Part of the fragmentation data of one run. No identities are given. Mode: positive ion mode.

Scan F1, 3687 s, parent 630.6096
264.1912 : 530
282.2437 : 122
366.3830 : 50
408.3895 : 29
600.6675 : 114
612.6205 : 1000
613.6192 : 24

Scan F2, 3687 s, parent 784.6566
186.9870 : 199
400.3939 : 182
463.2579 : 354
622.5983 : 1000
686.6743 : 187
687.3588 : 185
699.5846 : 234
760.0829 : 121
763.2638 : 115
769.2844 : 243

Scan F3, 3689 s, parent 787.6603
184.0163 : 1000
185.0102 : 50
447.4272 : 40
472.6750 : 25
525.3279 : 123
663.9865 : 47
727.5764 : 53
728.6271 : 224
729.6608 : 47
769.6748 : 273

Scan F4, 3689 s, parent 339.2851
95.0845 : 263
97.1001 : 192
107.0843 : 85
109.0999 : 176
111.1156 : 87
121.0997 : 209
135.1151 : 197
149.1306 : 99
265.2492 : 101
339.2851 : 1000

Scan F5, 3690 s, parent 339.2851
97.1188 : 129
109.0953 : 120
123.1610 : 91
135.0893 : 250
149.1745 : 112
163.2054 : 151
205.2098 : 67
247.1981 : 634
265.2651 : 1000
321.3745 : 83

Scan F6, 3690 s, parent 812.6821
184.1501 : 465
208.0074 : 42
465.9901 : 30
488.3088 : 55
565.8805 : 82
627.7134 : 41
629.7283 : 172
671.6329 : 34
714.7775 : 254
753.6720 : 1000

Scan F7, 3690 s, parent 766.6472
184.0711 : 36
252.2657 : 125
264.2655 : 1000
282.2758 : 121
340.3533 : 27
588.6003 : 43
604.5955 : 25

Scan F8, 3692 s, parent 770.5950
146.9801 : 159
184.0711 : 1000
565.5489 : 273
587.5306 : 90
711.5212 : 765
770.5948 : 240

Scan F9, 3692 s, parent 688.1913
149.0431 : 598
221.0815 : 383
223.0775 : 408
225.0402 : 367
343.0119 : 872
357.0634 : 701
360.0247 : 376
361.0221 : 1000
362.0219 : 420
363.0193 : 426

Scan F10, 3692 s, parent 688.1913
343.0017 : 151
345.0618 : 95
355.1024 : 73
356.1575 : 74
357.1125 : 181
429.1254 : 184
430.1209 : 282
431.0861 : 1000
432.0972 : 600
433.0851 : 855

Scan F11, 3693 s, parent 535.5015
95.0845 : 376
97.1001 : 1000
109.1000 : 220
111.1155 : 461
121.0995 : 208
123.1153 : 204
135.1150 : 224
219.2074 : 175
237.2184 : 238
535.5023 : 312

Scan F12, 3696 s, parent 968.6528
312.3286 : 459
344.3445 : 361
383.2917 : 170
614.4888 : 466
626.7139 : 550
644.8104 : 1000
805.8623 : 376
901.6527 : 187
949.7819 : 179
951.5336 : 376

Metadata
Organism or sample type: Homo sapiens
Instrument: LTQ Orbitrap Velos
Study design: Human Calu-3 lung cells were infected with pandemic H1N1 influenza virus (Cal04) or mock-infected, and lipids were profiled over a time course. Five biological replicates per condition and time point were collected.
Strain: Calu-3
Time: 36 h
Extract: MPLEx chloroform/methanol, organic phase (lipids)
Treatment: pandemic H1N1 influenza virus (Cal04)
Method: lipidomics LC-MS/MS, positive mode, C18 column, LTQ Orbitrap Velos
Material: cultured lung cells, lipid extract
Data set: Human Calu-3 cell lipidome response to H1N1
